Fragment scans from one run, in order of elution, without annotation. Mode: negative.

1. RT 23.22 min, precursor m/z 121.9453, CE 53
mz_array = [54.906, 61.988, 94.031];
intensity_array = [106, 1000, 246];

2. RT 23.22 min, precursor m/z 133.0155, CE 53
mz_array = [62.602, 68.996, 72.620, 82.683, 93.830];
intensity_array = [312, 1000, 376, 318, 295];

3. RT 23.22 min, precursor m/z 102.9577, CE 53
mz_array = [59.014, 61.989, 68.952, 91.989];
intensity_array = [668, 687, 561, 1000];

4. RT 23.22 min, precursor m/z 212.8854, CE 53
mz_array = [56.075, 61.015, 61.988, 91.992, 96.059, 106.882, 120.900, 184.903];
intensity_array = [138, 182, 715, 327, 184, 156, 1000, 277];

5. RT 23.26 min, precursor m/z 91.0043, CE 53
mz_array = [50.509, 56.853, 68.621, 79.962];
intensity_array = [764, 915, 855, 1000];

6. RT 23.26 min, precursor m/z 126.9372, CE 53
mz_array = [59.492, 59.508, 60.866, 65.099, 82.946];
intensity_array = [148, 102, 103, 103, 1000];

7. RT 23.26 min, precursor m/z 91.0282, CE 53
mz_array = [50.440, 51.135, 51.659, 51.806, 51.879, 61.573, 63.225, 68.767, 73.910, 84.303];
intensity_array = [704, 714, 825, 722, 744, 812, 872, 849, 928, 1000];

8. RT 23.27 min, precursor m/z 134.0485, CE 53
mz_array = [91.990, 92.026, 107.038, 134.049];
intensity_array = [223, 249, 312, 1000];

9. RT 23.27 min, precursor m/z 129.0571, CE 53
mz_array = [57.802, 71.847, 84.944, 105.088];
intensity_array = [182, 176, 1000, 175];

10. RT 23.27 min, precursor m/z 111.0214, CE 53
mz_array = [50.916, 51.438, 74.346, 76.008, 81.189, 91.651, 111.021];
intensity_array = [500, 422, 562, 555, 532, 557, 1000];

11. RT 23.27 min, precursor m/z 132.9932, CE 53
mz_array = [68.996, 75.956, 91.990];
intensity_array = [1000, 288, 390];

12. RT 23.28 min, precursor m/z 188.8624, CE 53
mz_array = [61.948, 61.988, 91.991, 92.980, 101.985, 142.870, 160.881];
intensity_array = [159, 1000, 131, 126, 114, 269, 241];

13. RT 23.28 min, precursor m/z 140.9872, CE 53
mz_array = [54.040, 61.068, 91.991, 136.041];
intensity_array = [425, 502, 1000, 551];

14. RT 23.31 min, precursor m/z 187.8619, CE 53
mz_array = [61.988, 141.870, 159.880, 187.862];
intensity_array = [1000, 616, 383, 69];

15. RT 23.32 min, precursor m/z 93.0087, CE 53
mz_array = [61.429, 62.840, 74.037, 82.582, 93.011];
intensity_array = [726, 772, 753, 752, 1000];

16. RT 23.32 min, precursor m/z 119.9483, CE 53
mz_array = [61.988, 91.989, 91.994];
intensity_array = [1000, 55, 41];

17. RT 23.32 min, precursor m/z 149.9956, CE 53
mz_array = [53.882, 55.404, 56.764, 78.152, 79.125, 83.129, 83.540, 94.131];
intensity_array = [815, 952, 888, 869, 929, 994, 962, 1000];

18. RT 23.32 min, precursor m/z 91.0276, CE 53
mz_array = [54.058, 58.259, 86.101];
intensity_array = [964, 886, 1000];

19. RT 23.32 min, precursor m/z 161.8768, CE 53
mz_array = [67.988, 143.866, 159.804, 161.877];
intensity_array = [181, 1000, 210, 499];

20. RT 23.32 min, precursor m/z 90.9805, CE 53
mz_array = [50.038, 57.441, 58.119, 59.782, 61.634, 69.568, 77.938, 85.253, 85.495, 88.719];
intensity_array = [789, 857, 891, 841, 786, 806, 831, 792, 1000, 879];

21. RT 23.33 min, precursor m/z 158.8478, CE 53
mz_array = [54.625, 56.854, 73.033, 91.993, 119.314, 158.849];
intensity_array = [318, 427, 430, 787, 384, 1000];

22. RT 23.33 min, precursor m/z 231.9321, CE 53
mz_array = [61.988, 75.975, 127.101, 131.081, 147.108];
intensity_array = [1000, 108, 103, 121, 106];

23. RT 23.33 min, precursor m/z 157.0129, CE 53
mz_array = [87.901, 89.025, 91.991, 96.962];
intensity_array = [339, 1000, 593, 321];

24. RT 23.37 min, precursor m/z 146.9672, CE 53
mz_array = [61.988];
intensity_array = [1000];

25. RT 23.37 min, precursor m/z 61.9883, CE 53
mz_array = [61.988];
intensity_array = [1000];

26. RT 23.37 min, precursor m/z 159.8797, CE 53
mz_array = [61.988, 91.991, 141.869, 159.880];
intensity_array = [1000, 215, 818, 616];

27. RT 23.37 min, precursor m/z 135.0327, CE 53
mz_array = [54.063, 65.015, 66.010, 89.025, 91.991, 92.026, 135.033];
intensity_array = [76, 323, 200, 366, 148, 1000, 648];

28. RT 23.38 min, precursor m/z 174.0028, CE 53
mz_array = [51.244, 61.988, 64.957, 88.535, 94.225];
intensity_array = [80, 1000, 88, 89, 103];

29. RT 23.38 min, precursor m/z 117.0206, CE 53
mz_array = [64.987, 73.030, 99.926, 117.021];
intensity_array = [234, 1000, 438, 425];

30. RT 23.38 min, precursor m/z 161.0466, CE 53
mz_array = [58.727, 68.571, 77.266, 91.991, 99.362, 140.821];
intensity_array = [390, 313, 354, 1000, 313, 315];

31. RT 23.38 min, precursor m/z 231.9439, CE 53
mz_array = [54.922, 61.988, 91.990, 99.927];
intensity_array = [78, 1000, 116, 114];

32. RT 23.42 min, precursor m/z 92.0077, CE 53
mz_array = [58.865, 70.829, 77.264, 84.508];
intensity_array = [740, 888, 836, 1000];

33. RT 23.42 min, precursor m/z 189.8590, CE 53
mz_array = [61.988, 143.867, 161.877, 189.859];
intensity_array = [1000, 577, 405, 62];

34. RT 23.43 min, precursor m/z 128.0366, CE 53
mz_array = [50.047, 81.914, 91.991, 128.037];
intensity_array = [78, 88, 202, 1000];

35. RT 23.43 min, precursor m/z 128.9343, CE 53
mz_array = [53.735, 57.309, 58.309, 64.729, 76.786, 84.944, 86.768, 87.060];
intensity_array = [138, 153, 121, 164, 147, 1000, 161, 149];

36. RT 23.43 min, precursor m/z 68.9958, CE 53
mz_array = [69.010];
intensity_array = [1000];

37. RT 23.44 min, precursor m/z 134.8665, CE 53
mz_array = [61.979, 65.015, 66.010, 89.025, 91.993, 92.026, 134.867];
intensity_array = [85, 435, 99, 205, 212, 1000, 695];

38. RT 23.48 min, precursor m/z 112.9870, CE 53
mz_array = [68.996];
intensity_array = [1000];

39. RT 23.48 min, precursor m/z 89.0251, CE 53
mz_array = [59.014, 69.020, 71.014, 72.906, 75.043, 89.025];
intensity_array = [18, 20, 36, 21, 18, 1000];

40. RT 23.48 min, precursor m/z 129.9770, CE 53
mz_array = [61.988, 91.989];
intensity_array = [1000, 41];

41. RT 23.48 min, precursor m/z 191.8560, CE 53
mz_array = [61.988, 71.972, 78.094, 91.991, 145.864, 163.874, 186.164];
intensity_array = [1000, 59, 48, 72, 435, 302, 50];

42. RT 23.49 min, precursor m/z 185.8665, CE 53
mz_array = [57.976, 61.924, 61.988, 88.076, 139.874, 157.885, 178.031];
intensity_array = [138, 117, 1000, 135, 707, 320, 132];

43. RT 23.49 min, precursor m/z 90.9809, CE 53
mz_array = [50.062, 51.040, 52.969, 53.057, 55.971, 58.959, 61.981, 73.957, 76.906, 84.053];
intensity_array = [872, 773, 819, 856, 744, 975, 785, 1000, 950, 897];

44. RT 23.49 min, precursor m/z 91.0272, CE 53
mz_array = [50.976, 52.279, 62.301, 88.101];
intensity_array = [803, 791, 877, 1000];

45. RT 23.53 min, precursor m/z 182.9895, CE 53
mz_array = [68.996, 112.987];
intensity_array = [1000, 254];

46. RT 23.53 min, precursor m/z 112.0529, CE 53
mz_array = [61.564, 71.865, 72.360, 81.911, 91.180, 91.990, 100.691, 102.320, 102.842, 112.053];
intensity_array = [82, 76, 72, 77, 86, 121, 82, 84, 75, 1000];

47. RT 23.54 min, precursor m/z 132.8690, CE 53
mz_array = [68.996, 89.026, 115.005, 132.869];
intensity_array = [854, 174, 248, 1000];

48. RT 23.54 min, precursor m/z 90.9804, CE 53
mz_array = [51.676, 60.306, 87.655];
intensity_array = [880, 895, 1000];

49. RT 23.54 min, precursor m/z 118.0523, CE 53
mz_array = [51.082, 71.045, 72.009, 74.025, 79.990];
intensity_array = [272, 331, 422, 1000, 317];

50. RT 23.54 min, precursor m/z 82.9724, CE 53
mz_array = [60.320, 62.900];
intensity_array = [914, 1000];

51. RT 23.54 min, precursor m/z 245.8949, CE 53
mz_array = [61.988, 91.992];
intensity_array = [1000, 42];

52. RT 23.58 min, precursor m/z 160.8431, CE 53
mz_array = [55.652, 55.761, 56.331, 91.992, 95.990, 103.627, 160.844];
intensity_array = [29, 25, 26, 90, 32, 30, 1000];

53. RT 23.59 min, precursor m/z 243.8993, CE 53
mz_array = [61.988, 89.926];
intensity_array = [1000, 53];

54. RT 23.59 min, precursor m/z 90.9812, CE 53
mz_array = [52.349, 54.902, 64.099];
intensity_array = [893, 744, 1000];

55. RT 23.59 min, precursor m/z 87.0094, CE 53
mz_array = [51.782, 53.069, 71.563, 81.582];
intensity_array = [768, 935, 912, 1000];

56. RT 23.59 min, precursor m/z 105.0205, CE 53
mz_array = [51.236, 56.575, 59.014, 60.202, 63.429, 91.992, 98.558];
intensity_array = [108, 106, 1000, 111, 109, 212, 140];

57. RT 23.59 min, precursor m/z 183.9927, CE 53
mz_array = [57.976, 68.996, 69.999, 84.035, 91.992, 107.850, 112.987, 113.991, 172.160];
intensity_array = [180, 1000, 406, 81, 105, 86, 163, 152, 87];

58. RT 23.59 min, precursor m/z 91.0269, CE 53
mz_array = [56.303, 58.606, 60.652];
intensity_array = [818, 904, 1000];

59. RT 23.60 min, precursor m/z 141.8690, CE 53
mz_array = [54.770, 71.550, 91.990];
intensity_array = [620, 634, 1000];

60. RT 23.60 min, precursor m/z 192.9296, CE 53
mz_array = [61.988, 90.934, 91.989, 136.158];
intensity_array = [1000, 623, 847, 717];

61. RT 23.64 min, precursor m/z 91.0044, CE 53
mz_array = [52.032, 78.912, 83.403];
intensity_array = [672, 862, 1000];

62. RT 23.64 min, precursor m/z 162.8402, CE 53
mz_array = [51.250, 61.989, 81.947, 82.422, 86.752, 162.841];
intensity_array = [28, 150, 36, 43, 40, 1000];

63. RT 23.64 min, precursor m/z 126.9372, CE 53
mz_array = [75.338, 82.947, 99.618, 103.554];
intensity_array = [100, 1000, 119, 117];

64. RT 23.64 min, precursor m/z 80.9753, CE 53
mz_array = [57.694, 60.634, 66.088];
intensity_array = [1000, 909, 867];

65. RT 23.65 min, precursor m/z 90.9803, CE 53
mz_array = [57.462, 65.267, 66.447, 77.209, 86.786];
intensity_array = [892, 978, 962, 1000, 910];

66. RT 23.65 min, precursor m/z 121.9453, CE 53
mz_array = [61.989, 66.035, 94.031];
intensity_array = [1000, 195, 351];

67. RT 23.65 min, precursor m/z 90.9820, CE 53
mz_array = [59.985, 62.059, 71.017, 86.066];
intensity_array = [792, 884, 1000, 857];

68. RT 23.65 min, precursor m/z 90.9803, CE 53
mz_array = [51.635, 53.454, 63.113, 85.547];
intensity_array = [1000, 816, 849, 960];

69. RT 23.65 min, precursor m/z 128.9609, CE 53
mz_array = [62.111, 62.223, 62.430, 84.944, 93.675];
intensity_array = [132, 137, 135, 1000, 146];

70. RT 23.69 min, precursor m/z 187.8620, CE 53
mz_array = [61.988, 141.870, 159.880, 187.862];
intensity_array = [1000, 641, 407, 60];

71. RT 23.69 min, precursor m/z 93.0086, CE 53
mz_array = [52.906, 63.482, 65.659, 69.724, 70.967, 75.451, 93.010];
intensity_array = [495, 603, 564, 545, 495, 559, 1000];

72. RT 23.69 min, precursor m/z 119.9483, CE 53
mz_array = [60.332, 61.988, 86.000, 91.992, 117.766];
intensity_array = [42, 1000, 44, 81, 49];

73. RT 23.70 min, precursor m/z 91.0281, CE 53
mz_array = [60.075, 82.389, 85.418];
intensity_array = [841, 887, 1000];

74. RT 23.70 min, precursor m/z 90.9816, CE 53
mz_array = [58.544, 61.705, 77.168];
intensity_array = [885, 1000, 972];

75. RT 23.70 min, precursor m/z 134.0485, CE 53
mz_array = [86.937, 91.990, 92.026, 107.038, 134.049];
intensity_array = [261, 352, 297, 474, 1000];

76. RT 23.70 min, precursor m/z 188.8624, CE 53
mz_array = [61.988, 77.043, 91.991, 124.893, 142.870];
intensity_array = [1000, 118, 171, 179, 347];

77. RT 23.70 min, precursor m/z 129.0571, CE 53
mz_array = [51.481, 65.699, 84.944];
intensity_array = [200, 207, 1000];

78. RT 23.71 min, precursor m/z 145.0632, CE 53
mz_array = [75.595, 91.992, 98.724, 102.896, 114.132, 115.771];
intensity_array = [813, 1000, 877, 866, 979, 934];

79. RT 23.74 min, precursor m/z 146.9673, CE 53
mz_array = [61.988];
intensity_array = [1000];

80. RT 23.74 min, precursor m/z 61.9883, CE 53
mz_array = [61.988];
intensity_array = [1000];

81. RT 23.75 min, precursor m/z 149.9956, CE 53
mz_array = [91.989, 93.903, 104.067, 129.061];
intensity_array = [1000, 842, 707, 856];

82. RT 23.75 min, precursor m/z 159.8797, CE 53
mz_array = [51.961, 61.988, 100.033, 109.905, 118.149, 141.870, 159.880];
intensity_array = [111, 913, 141, 132, 131, 1000, 819];

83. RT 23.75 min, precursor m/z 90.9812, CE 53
mz_array = [50.153, 51.762, 57.015, 73.204, 89.434];
intensity_array = [820, 922, 938, 991, 1000];

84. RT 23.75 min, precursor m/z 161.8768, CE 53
mz_array = [53.844, 88.911, 143.867, 161.877];
intensity_array = [220, 292, 1000, 848];

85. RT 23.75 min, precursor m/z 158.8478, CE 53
mz_array = [51.711, 51.820, 60.163, 72.585, 91.902, 99.115, 101.237, 158.848];
intensity_array = [421, 392, 464, 471, 504, 484, 589, 1000];

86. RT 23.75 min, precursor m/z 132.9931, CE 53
mz_array = [50.827, 68.996, 73.294, 79.227, 79.631, 101.430, 115.005, 120.182];
intensity_array = [180, 1000, 263, 224, 214, 219, 207, 251];

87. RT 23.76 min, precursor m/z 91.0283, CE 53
mz_array = [74.098, 79.059, 85.468, 91.030];
intensity_array = [769, 1000, 754, 995];

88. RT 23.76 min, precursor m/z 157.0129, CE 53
mz_array = [86.726, 89.025, 91.991, 146.166];
intensity_array = [410, 1000, 557, 430];

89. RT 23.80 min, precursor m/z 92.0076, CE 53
mz_array = [59.890, 65.392, 68.818];
intensity_array = [960, 972, 1000];

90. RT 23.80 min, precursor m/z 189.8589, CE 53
mz_array = [61.988, 143.867, 161.877, 189.859];
intensity_array = [1000, 550, 404, 59];

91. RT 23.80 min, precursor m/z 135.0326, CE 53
mz_array = [65.015, 66.010, 89.025, 92.026, 135.033];
intensity_array = [342, 152, 327, 1000, 578];

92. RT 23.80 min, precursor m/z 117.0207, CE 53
mz_array = [57.432, 58.504, 73.030, 74.493, 86.240, 93.376, 99.927];
intensity_array = [134, 156, 1000, 164, 163, 183, 245];

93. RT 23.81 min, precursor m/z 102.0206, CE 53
mz_array = [50.181, 54.405, 59.885, 62.930, 76.482, 79.678, 91.991, 95.451];
intensity_array = [627, 757, 708, 789, 782, 799, 1000, 875];

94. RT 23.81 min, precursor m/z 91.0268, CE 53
mz_array = [56.254, 56.539, 56.711, 64.253, 66.901, 67.438];
intensity_array = [990, 990, 916, 1000, 955, 866];

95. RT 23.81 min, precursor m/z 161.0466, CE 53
mz_array = [52.053, 56.889, 59.014, 69.101, 91.992, 109.068, 109.958];
intensity_array = [812, 1000, 951, 816, 867, 821, 882];

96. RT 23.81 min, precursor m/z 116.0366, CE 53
mz_array = [50.596, 54.110, 62.161, 65.837, 66.082, 70.737, 77.124, 91.992, 101.336];
intensity_array = [357, 318, 354, 366, 348, 444, 389, 1000, 438];

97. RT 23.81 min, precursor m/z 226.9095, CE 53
mz_array = [61.988, 89.927, 90.934, 91.992, 96.946, 178.198];
intensity_array = [1000, 623, 534, 497, 249, 273];

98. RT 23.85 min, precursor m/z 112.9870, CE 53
mz_array = [68.996];
intensity_array = [1000];

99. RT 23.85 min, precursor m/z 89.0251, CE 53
mz_array = [54.903, 71.014, 87.009, 89.025];
intensity_array = [22, 30, 31, 1000];

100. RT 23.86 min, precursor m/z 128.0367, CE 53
mz_array = [60.854, 64.922, 70.302, 91.992, 102.635, 110.182, 128.037];
intensity_array = [69, 65, 79, 95, 70, 70, 1000];

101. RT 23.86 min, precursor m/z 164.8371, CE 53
mz_array = [61.988, 71.919, 84.033, 91.990, 151.168, 164.837];
intensity_array = [103, 92, 110, 208, 97, 1000];

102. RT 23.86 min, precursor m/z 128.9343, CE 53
mz_array = [55.969, 84.944, 89.895];
intensity_array = [171, 1000, 141];

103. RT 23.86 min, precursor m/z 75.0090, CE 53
mz_array = [52.511, 69.471, 75.009];
intensity_array = [86, 91, 1000];

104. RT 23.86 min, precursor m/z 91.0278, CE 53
mz_array = [56.967, 58.728];
intensity_array = [1000, 927];

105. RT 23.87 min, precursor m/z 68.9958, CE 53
mz_array = [54.354, 55.525];
intensity_array = [974, 1000];

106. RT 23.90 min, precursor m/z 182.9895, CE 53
mz_array = [68.996, 112.987];
intensity_array = [1000, 229];

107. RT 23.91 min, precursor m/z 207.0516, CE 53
mz_array = [61.988, 73.030, 101.026, 101.983, 161.048];
intensity_array = [669, 1000, 734, 492, 672];

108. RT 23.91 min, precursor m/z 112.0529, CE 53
mz_array = [59.714, 84.385, 87.536, 90.689, 96.996, 112.053];
intensity_array = [60, 62, 62, 67, 64, 1000];

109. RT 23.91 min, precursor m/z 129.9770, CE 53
mz_array = [61.988, 91.993];
intensity_array = [1000, 66];

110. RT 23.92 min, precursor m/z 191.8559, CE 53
mz_array = [61.988, 86.900, 145.864, 163.874, 173.057, 174.111];
intensity_array = [1000, 56, 421, 298, 62, 57];

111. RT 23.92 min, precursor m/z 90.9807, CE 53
mz_array = [52.784, 57.670, 62.592, 70.414, 75.489, 77.452];
intensity_array = [892, 891, 901, 1000, 826, 998];

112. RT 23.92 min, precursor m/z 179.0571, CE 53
mz_array = [55.911, 59.014, 60.949, 98.077];
intensity_array = [630, 1000, 747, 806];

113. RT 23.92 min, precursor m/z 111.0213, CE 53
mz_array = [50.228, 63.742, 91.991, 99.054, 111.022];
intensity_array = [278, 287, 405, 278, 1000];

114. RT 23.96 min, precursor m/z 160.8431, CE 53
mz_array = [60.243, 69.424, 91.537, 91.988, 91.993, 94.139, 116.456, 123.598, 160.843];
intensity_array = [35, 34, 31, 39, 49, 47, 40, 41, 1000];

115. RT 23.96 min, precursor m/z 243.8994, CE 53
mz_array = [61.988, 243.900];
intensity_array = [1000, 53];

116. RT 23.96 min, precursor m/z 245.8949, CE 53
mz_array = [61.988];
intensity_array = [1000];

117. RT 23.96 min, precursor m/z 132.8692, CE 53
mz_array = [62.047, 68.996, 91.994, 132.869];
intensity_array = [111, 586, 229, 1000];

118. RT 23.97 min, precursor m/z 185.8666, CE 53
mz_array = [57.976, 61.988, 121.111, 139.874, 145.096, 157.885];
intensity_array = [133, 1000, 124, 567, 149, 386];

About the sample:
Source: Mus musculus
Acquired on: Thermo Q Exactive Orbitrap
Material: duodenum intestinal content
Sample: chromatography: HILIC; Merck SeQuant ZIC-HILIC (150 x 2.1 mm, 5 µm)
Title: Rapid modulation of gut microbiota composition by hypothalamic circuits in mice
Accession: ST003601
